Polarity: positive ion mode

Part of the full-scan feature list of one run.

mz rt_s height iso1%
307.110 341 1.0e1 -
158.010 342 1.8e1 -
130.967 342 4.3e1 -
690.208 342 3.8e1 -
155.004 342 2.3e1 -
623.136 343 1.0e1 -
156.007 343 6.1e0 -
130.970 344 4.4e1 -
114.975 345 1.1e1 -
130.014 345 9.1e0 -
552.159 346 1.1e1 -
201.013 346 2.2e1 -
145.932 346 1.3e1 -
130.008 346 1.0e1 -
411.050 347 2.9e1 -
102.096 348 1.7e1 -
201.018 348 1.8e1 -
805.216 349 2.9e1 -
186.960 350 3.5e1 -
236.933 351 5.1e0 -
116.976 352 7.1e0 -
579.135 353 2.1e1 -
727.195 353 4.2e1 41
102.092 353 2.3e1 -
121.031 354 2.9e1 -
115.971 354 1.4e1 -
158.008 355 2.0e1 -
159.970 356 1.2e1 -
112.522 356 5.7e0 -
142.964 357 1.1e1 -
130.967 358 4.2e1 -
100.511 358 1.2e1 -
805.227 359 5.0e1 -
111.985 359 1.8e1 -
114.974 359 1.2e1 -
115.969 360 1.5e1 -
171.995 360 1.2e1 -
139.985 360 8.2e0 -
155.002 360 2.9e1 -
117.939 360 1.1e1 -
102.034 360 6.1e0 -
182.978 361 2.1e1 -
102.011 362 1.0e1 -
728.219 363 2.6e1 -
102.093 363 1.8e1 -
100.511 363 1.6e1 -
171.992 363 1.2e1 -
177.060 364 3.7e1 -
112.020 365 2.5e1 -
141.002 365 8.1e0 -
155.004 366 3.2e1 -
169.979 366 1.1e1 -
145.934 366 1.1e1 -
117.939 368 8.4e0 -
128.956 368 4.4e1 -
139.986 368 1.7e1 -
223.997 369 5.1e0 -
114.973 369 1.6e1 -
143.962 369 1.5e1 -
112.518 369 7.5e0 -
201.013 370 1.7e1 -
112.016 371 1.9e1 -
171.159 372 6.1e0 -
258.894 372 5.1e0 -
115.967 373 1.8e1 -
478.159 373 1.0e1 -
158.004 374 2.0e1 -
117.961 374 1.3e1 -
139.966 374 7.5e0 -
102.037 375 5.1e0 -
117.939 375 7.6e0 -
100.011 375 6.1e0 -
110.020 376 2.2e1 -
149.959 376 7.4e0 -
129.955 377 5.1e0 -
153.991 377 6.1e0 -
186.962 378 3.4e1 -
241.887 379 1.3e1 -
171.996 379 1.0e1 -
643.348 379 1.0e1 -
111.521 379 9.2e0 -
130.968 382 4.3e1 -
155.006 382 2.3e1 -
185.988 383 1.9e1 -
111.982 383 2.0e1 -
117.963 383 8.1e0 -
112.960 384 1.5e1 -
110.019 385 2.1e1 -
182.991 385 1.6e1 -
100.012 387 7.1e0 -
111.985 387 1.2e1 -
139.994 387 1.1e1 -
186.959 388 3.6e1 -
275.893 388 1.0e1 -
195.913 388 5.1e0 -
112.955 388 9.1e0 -
236.940 389 8.1e0 -
140.991 389 7.1e0 -
115.970 390 1.9e1 -
155.007 390 3.1e1 -
145.933 391 1.2e1 -
130.010 391 1.1e1 -
143.960 391 1.0e1 -
156.973 391 7.8e0 -
129.953 391 5.1e0 -
111.524 392 1.2e1 -
893.848 392 9.7e0 -
112.017 394 3.1e1 -
236.961 394 6.1e0 -
258.895 394 5.1e0 -
112.517 395 7.1e0 -
111.519 395 1.0e1 -
186.960 396 4.0e1 -
159.969 396 1.7e1 -
142.964 396 1.1e1 -
112.958 396 8.1e0 -
112.521 396 7.1e0 -
549.305 397 2.6e1 -
764.408 397 8.1e0 -
567.307 397 1.5e1 -
139.995 398 1.6e1 -
155.002 399 3.8e1 -
185.992 399 1.1e1 -
177.061 399 6.1e0 -
236.941 400 5.8e0 -
100.012 400 6.9e0 -
145.934 401 1.1e1 -
113.015 401 9.1e0 -
117.937 401 7.1e0 -
111.986 402 2.0e1 -
155.005 403 2.5e1 -
128.955 403 4.8e1 -
169.982 404 1.4e1 -
126.956 404 6.2e0 -
142.963 406 1.0e1 -
155.002 406 3.7e1 -
102.094 407 1.6e1 -
102.009 407 8.1e0 -
142.989 407 7.0e0 -
186.958 408 3.8e1 -
285.174 408 2.6e1 -
112.020 408 2.6e1 -
171.999 408 1.3e1 -
100.016 409 1.1e1 -
137.987 409 8.6e0 -
159.977 410 1.9e1 -
130.010 410 1.5e1 -
182.990 411 2.8e1 22
114.974 411 1.2e1 -
130.973 411 4.8e1 -
102.010 411 9.1e0 -
100.512 413 2.2e1 -
128.957 414 4.1e1 -
102.094 414 2.7e1 -
112.960 414 1.7e1 -
176.971 414 6.1e0 -
126.968 415 6.1e0 -
186.961 417 4.4e1 -
112.020 417 3.0e1 -
115.967 418 1.5e1 -
145.968 418 6.1e0 -
149.961 418 7.4e0 -
112.518 418 6.1e0 -
143.966 420 1.5e1 -
139.983 421 1.7e1 -
102.015 421 1.1e1 -
156.968 421 1.0e1 -
113.018 421 8.8e0 -
130.971 421 4.8e1 -
111.983 422 2.5e1 -
114.973 422 1.3e1 -
100.013 422 6.1e0 -
102.098 422 1.9e1 -
139.996 422 1.2e1 -
155.005 423 3.1e1 18
145.934 423 1.1e1 -
201.012 423 2.0e1 -
185.994 423 1.7e1 -
143.961 423 1.5e1 -
158.007 424 2.4e1 -
169.985 425 1.1e1 -
182.982 426 2.4e1 -
149.951 426 5.1e0 -
528.167 427 9.1e0 -
102.093 427 2.0e1 -
114.973 427 1.2e1 -
301.077 428 1.4e1 -
167.143 429 1.2e1 -
149.138 429 4.1e1 -
196.145 429 2.9e1 -
159.120 429 2.2e1 -
163.041 429 2.2e1 -
384.161 429 1.9e1 -
143.961 429 1.4e1 -
114.079 429 6.1e0 -
365.136 430 4.1e1 -
360.284 430 3.7e1 -
177.132 430 2.0e1 -
258.890 430 6.1e0 -
159.971 431 1.5e1 -
